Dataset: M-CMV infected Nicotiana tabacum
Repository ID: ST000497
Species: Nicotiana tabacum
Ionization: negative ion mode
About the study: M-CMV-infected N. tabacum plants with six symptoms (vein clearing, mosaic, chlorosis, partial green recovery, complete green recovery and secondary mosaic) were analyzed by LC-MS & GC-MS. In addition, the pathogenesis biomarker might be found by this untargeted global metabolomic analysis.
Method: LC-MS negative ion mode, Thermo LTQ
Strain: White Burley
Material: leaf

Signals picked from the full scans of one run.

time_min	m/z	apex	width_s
5.95	114.0	8.9e2	3
5.96	527.6	4.5e3	3
5.96	816.8	4.2e3	7
5.96	860.4	3.8e3	4
5.96	383.5	3.1e3	8
5.96	643.7	2.9e3	1
5.96	389.3	2.1e3	7
5.96	825.5	9.5e2	4
5.97	700.7	3.4e3	10
5.97	769.5	2.1e3	5
5.97	957.7	2.0e3	3
5.97	931.6	1.8e3	4
5.97	853.8	1.7e3	3
5.97	575.4	1.6e3	8
5.97	270.4	9.6e2	6
5.97	852.8	8.6e2	6
5.97	235.2	7.8e2	7
5.98	631.2	5.0e3	4
5.98	501.6	4.2e3	10
5.98	675.0	2.4e3	5
5.98	200.2	1.4e3	9
5.98	812.7	9.4e2	3
5.98	538.6	9.1e2	7
5.98	391.4	8.8e2	6
5.98	596.3	3.7e3	4
5.98	806.7	3.2e3	5
5.98	723.2	3.1e3	4
5.98	228.5	1.9e3	4
5.98	702.9	1.8e3	17
5.98	914.5	1.8e3	9
5.98	552.6	1.5e3	5
5.98	895.3	1.2e3	7
5.98	278.5	1.2e3	2
5.99	562.7	3.2e3	10
5.99	954.6	1.7e3	2
5.99	798.7	1.4e3	6
5.99	487.5	1.3e3	3
5.99	885.7	1.3e3	7
5.99	211.1	1.1e3	3
5.99	201.1	1.0e3	10
6.00	241.4	4.9e3	3
6.00	429.0	2.4e3	3
6.00	400.5	2.3e3	2
6.00	419.6	2.2e3	11
6.00	553.5	1.2e3	10
6.00	635.1	1.2e3	3
6.00	839.6	7.1e2	3
6.01	431.5	4.9e3	2
6.01	187.2	3.8e3	22
6.01	658.6	3.6e3	3
6.01	641.5	2.3e3	2
6.01	942.5	2.1e3	5
6.01	543.5	1.5e3	4
6.01	114.3	1.3e3	4
6.01	169.2	1.2e3	16
6.01	402.2	9.0e2	8
6.01	221.3	8.5e2	5
6.01	394.9	3.3e3	2
6.01	807.9	2.9e3	4
6.01	621.8	2.8e3	22
6.01	978.5	1.8e3	3
6.01	975.6	1.6e3	5
6.01	974.4	1.5e3	6
6.01	336.3	1.3e3	4
6.01	685.2	1.2e3	5
6.01	451.5	8.7e2	5
6.02	929.5	2.5e3	4
6.02	349.6	2.1e3	3
6.02	729.6	2.1e3	3
6.02	90.1	2.1e3	13
6.02	407.5	1.9e3	7
6.02	655.8	1.4e3	13
6.02	141.1	1.1e3	9
6.02	303.4	8.8e2	6
6.02	307.4	7.8e2	6
6.03	724.8	2.8e3	5
6.03	985.7	1.9e3	5
6.03	177.1	1.6e3	9
6.03	944.6	1.4e3	5
6.03	485.5	1.2e3	5
6.03	960.9	1.1e3	5
6.03	264.4	1.0e3	9
6.03	844.4	7.7e2	4
6.04	910.4	4.2e3	4
6.04	416.9	2.5e3	5
6.04	381.5	2.3e3	7
6.04	493.7	1.8e3	2
6.04	687.5	1.5e3	3
6.04	215.2	1.5e3	2
6.04	340.5	1.1e3	4
6.04	478.5	1.1e3	7
6.04	585.7	9.2e2	5
6.04	534.6	9.0e2	14
6.04	342.5	8.2e2	6
6.04	126.1	6.5e2	4
6.05	915.6	4.7e3	4
6.05	461.6	4.4e3	6
6.05	327.4	2.8e3	4
6.05	282.5	2.6e3	7
6.05	967.4	2.4e3	11
6.05	609.0	2.0e3	5
6.05	341.5	1.7e3	8
6.05	994.0	1.6e3	2
6.05	382.7	1.5e3	5
6.05	959.6	1.1e3	10
6.05	449.8	9.9e2	4
6.05	507.6	9.8e2	4
6.05	947.7	9.0e2	3
6.05	989.9	7.3e2	4
6.05	796.7	4.0e3	7
6.05	443.5	2.1e3	12
6.05	515.6	1.9e3	5
6.05	214.3	1.8e3	3
6.05	401.6	1.8e3	2
6.05	641.1	1.7e3	2
6.05	537.1	1.7e3	7
6.05	291.4	1.1e3	8
6.05	464.4	1.1e3	4
6.05	390.1	1.0e3	3
6.05	410.6	7.7e2	3
6.06	708.8	3.7e3	8
6.06	693.1	3.0e3	3
6.06	898.8	3.0e3	7
6.06	144.2	2.3e3	3
6.06	298.5	2.2e3	3
6.06	856.5	1.6e3	5
6.06	369.4	1.3e3	6
6.06	900.9	1.1e3	9
6.06	855.2	9.5e2	3
6.07	707.5	3.3e3	3
6.07	968.5	3.0e3	4
6.07	969.6	3.0e3	8
6.07	155.1	1.7e3	14
6.07	452.7	1.5e3	2
6.07	231.2	1.4e3	16
6.07	705.7	1.2e3	15
6.07	825.7	9.3e2	6
6.07	365.4	8.4e2	7
6.07	949.9	8.0e2	4
6.07	569.6	6.5e2	3
6.08	632.8	5.1e3	16
6.08	965.2	1.7e3	8
6.08	951.7	1.3e3	6
6.08	385.3	1.3e3	7
6.08	250.3	1.2e3	5
6.08	294.3	1.2e3	11
6.08	686.8	1.1e3	3
6.08	352.6	4.5e3	2
6.08	353.4	2.6e3	9
6.08	953.6	2.3e3	6
6.08	921.7	2.0e3	6
6.08	226.4	1.9e3	16
6.08	943.7	1.8e3	2
6.08	973.7	1.8e3	4
6.08	639.6	1.7e3	10
6.08	650.1	1.6e3	5
6.08	225.2	1.5e3	9
6.08	267.2	1.4e3	10
6.08	156.1	1.1e3	7
6.08	114.0	1.1e3	3
6.08	118.1	1.1e3	42
6.08	211.2	9.9e2	5
6.08	984.4	9.5e2	4
6.08	657.7	9.4e2	4
6.08	193.1	6.7e2	4
6.08	618.8	5.1e2	3
6.09	172.5	4.9e3	3
6.09	239.2	2.0e3	11
6.09	972.7	1.5e3	5
6.09	128.1	1.5e3	4
6.09	756.8	1.4e3	2
6.09	636.0	1.3e3	4
6.09	919.6	1.3e3	8
6.09	657.0	1.3e3	9
6.09	364.6	9.2e2	3
6.10	846.8	3.8e3	6
6.10	94.0	1.9e3	46
6.10	809.8	1.6e3	3
6.10	899.8	1.5e3	6
6.10	197.2	9.8e2	5
6.10	892.9	7.5e2	3
6.10	667.9	5.2e3	3
6.10	409.5	4.5e3	5
6.10	927.4	2.8e3	5
6.10	837.4	2.8e3	5
6.10	351.3	2.0e3	5
6.10	897.8	1.4e3	4
6.10	439.6	1.2e3	5
6.10	427.9	9.3e2	2
6.11	659.0	3.7e3	4
6.11	637.6	2.9e3	12
6.11	648.8	2.3e3	5
6.11	650.9	2.1e3	6
6.11	249.3	1.8e3	10
6.11	315.0	1.5e3	5
6.11	971.7	1.4e3	8
6.11	259.3	1.4e3	7
6.11	704.7	1.1e3	4
6.11	170.2	1.0e3	7
6.11	672.7	1.0e3	5
6.11	878.5	8.6e2	4
6.11	612.7	7.4e2	3
6.12	729.8	2.0e3	6
6.12	636.9	1.9e3	9
6.12	644.4	1.8e3	3
6.12	402.1	1.4e3	5
6.12	676.6	1.4e3	4
6.12	896.7	1.4e3	4
6.12	326.5	1.3e3	3
6.12	270.4	1.3e3	6
6.12	597.5	1.2e3	6
6.12	738.7	1.1e3	5
6.12	207.2	9.1e2	3
6.12	867.4	9.0e2	5
6.13	367.4	3.6e3	3
6.13	773.0	3.4e3	3
6.13	797.7	2.6e3	8
6.13	674.9	2.5e3	3
6.13	282.6	2.5e3	3
6.13	400.6	1.8e3	4
6.13	898.4	1.7e3	4
6.13	933.4	1.6e3	6
6.13	421.4	7.1e2	4
6.13	608.7	3.4e3	3
6.13	956.8	3.0e3	10
6.13	727.7	2.9e3	2
6.13	634.7	2.8e3	9
6.13	877.6	2.5e3	2
6.13	858.5	1.8e3	9
6.13	100.1	1.7e3	8
6.13	930.6	1.7e3	2
6.13	643.7	1.6e3	5
6.13	390.6	1.5e3	5
6.13	271.3	1.5e3	6
6.13	764.6	1.5e3	9
6.13	983.7	1.5e3	3
6.13	479.5	1.3e3	6
6.13	893.5	1.2e3	5
6.13	521.7	8.7e2	3
6.13	483.4	7.0e2	3
6.14	489.5	3.2e3	3
6.14	641.7	2.9e3	3
6.14	337.5	2.2e3	2
6.14	776.8	2.0e3	5
6.14	88.0	2.0e3	4
6.14	506.5	1.8e3	8
6.14	547.6	1.6e3	2
6.14	299.4	1.6e3	5
6.14	420.4	1.4e3	3
6.14	787.7	1.4e3	9
6.14	323.4	1.3e3	7
6.14	822.1	1.2e3	3
6.14	295.3	1.1e3	15
6.14	678.8	8.9e2	3
6.14	569.7	7.6e2	8
6.15	910.3	3.9e3	3
6.15	278.4	1.8e3	4
6.15	635.4	1.8e3	5
6.15	324.5	1.8e3	4
6.15	228.3	1.5e3	8
6.15	837.7	1.4e3	4
6.15	703.9	1.4e3	2
6.15	627.7	1.3e3	2
6.15	338.5	1.2e3	2
6.15	904.9	1.2e3	4
6.15	933.8	1.1e3	4
6.15	315.2	1.0e3	5
6.15	585.5	9.2e2	4
6.15	769.8	9.0e2	5
6.15	195.1	7.6e2	6
6.15	235.2	7.4e2	22
6.15	387.5	7.4e2	8
6.16	778.9	4.1e3	9
6.16	857.2	4.0e3	3
6.16	808.5	2.3e3	5
6.16	653.8	2.0e3	9
6.16	806.7	1.9e3	2
6.16	622.8	1.6e3	4
6.16	543.3	1.4e3	4
6.16	394.3	1.3e3	5
6.16	553.6	1.3e3	5
6.16	802.8	1.3e3	20
6.16	485.6	1.2e3	9
6.16	407.6	1.2e3	6
6.16	221.3	1.0e3	3
6.16	435.5	9.2e2	4
6.16	973.4	7.9e2	4
6.17	697.6	3.7e3	5
6.17	859.7	2.9e3	11
6.17	624.8	2.8e3	9
6.17	664.8	2.7e3	12
6.17	731.1	2.6e3	5
6.17	651.7	1.5e3	10
6.17	535.5	1.4e3	4
6.17	885.7	1.4e3	6
6.17	114.1	1.2e3	40
6.17	852.6	1.1e3	7
6.17	321.4	1.1e3	6
6.17	679.7	9.0e2	5
6.17	521.5	7.7e2	6
6.17	988.1	6.3e2	5
6.17	607.4	4.2e3	8
6.17	759.1	3.2e3	3
6.17	609.5	2.5e3	6
6.17	928.5	1.9e3	3
6.17	180.1	1.9e3	35
6.17	821.7	1.9e3	7
6.17	650.7	1.6e3	5
6.17	868.7	1.5e3	6
6.17	120.2	1.1e3	5
6.17	971.3	1.1e3	4
6.17	237.1	5.6e2	4
6.18	721.7	3.9e3	7
6.18	863.3	3.4e3	9
6.18	356.8	3.0e3	3
6.18	587.6	2.8e3	13
6.18	350.9	2.4e3	5
6.18	552.7	1.6e3	4
6.18	978.8	1.3e3	4
6.18	601.7	1.2e3	4
6.18	896.0	1.1e3	5
6.18	959.4	1.1e3	4
6.18	215.2	1.0e3	2
6.18	655.7	1.0e3	2
6.18	966.5	9.2e2	7
6.18	768.7	7.7e2	4
6.19	732.8	3.9e3	31
6.19	722.7	2.9e3	5
6.19	903.5	1.8e3	4
6.19	931.5	1.2e3	3
6.19	449.5	1.1e3	7
6.19	867.5	9.5e2	5
6.20	789.0	3.3e3	3
6.20	805.1	3.0e3	5
6.20	713.6	2.5e3	7
6.20	694.7	1.6e3	4
6.20	148.1	1.5e3	30
6.20	823.7	1.4e3	7
6.20	538.6	1.4e3	7
6.20	783.8	1.0e3	6
6.20	200.1	9.7e2	32
6.20	909.0	4.1e3	3
6.20	845.8	4.0e3	8
6.20	778.7	2.8e3	6
6.20	420.6	1.3e3	5
6.20	455.8	1.2e3	3
6.20	672.6	1.1e3	3
6.20	978.6	9.5e2	4
6.20	631.5	8.5e2	5
6.21	726.7	4.7e3	9
6.21	751.6	4.3e3	5
6.21	388.8	4.1e3	8
6.21	711.7	3.9e3	5
6.21	398.6	3.6e3	3
6.21	869.7	3.3e3	9
6.21	799.2	3.1e3	3
6.21	744.8	2.8e3	5
6.21	957.7	2.4e3	4
6.21	957.3	2.2e3	4
6.21	733.7	2.1e3	9
6.21	681.6	2.1e3	5
6.21	625.8	1.9e3	6
6.21	676.4	1.7e3	2
6.21	130.1	1.6e3	27
6.21	400.5	1.6e3	4
6.21	663.7	1.5e3	8
6.21	429.4	1.5e3	9
6.21	394.6	1.4e3	2
6.21	188.3	1.4e3	6
6.21	434.7	1.2e3	4
6.21	838.6	9.9e2	5
6.21	493.4	9.9e2	6
6.21	960.4	9.5e2	5
6.21	813.7	9.2e2	4
6.21	894.3	8.5e2	3
6.22	891.3	4.4e3	4
6.22	365.2	4.3e3	2
6.22	367.3	3.9e3	3
6.22	807.7	3.7e3	5
6.22	941.3	3.7e3	6
6.22	326.4	3.6e3	4
6.22	921.8	3.3e3	4
6.22	369.5	3.1e3	4
6.22	682.8	2.9e3	7
6.22	391.3	2.6e3	5
6.22	349.3	2.4e3	5
6.22	768.9	2.3e3	2
6.22	523.4	2.2e3	2
6.22	696.8	2.1e3	4
6.22	265.2	2.1e3	3
6.22	421.4	2.0e3	3
6.22	597.6	2.0e3	2
6.22	474.6	1.8e3	3
6.22	799.7	1.7e3	3
6.22	415.2	1.7e3	5
6.22	857.9	1.6e3	4
6.22	677.0	1.5e3	4
6.22	965.8	1.5e3	4
6.22	864.4	1.2e3	5
6.22	728.9	1.2e3	5
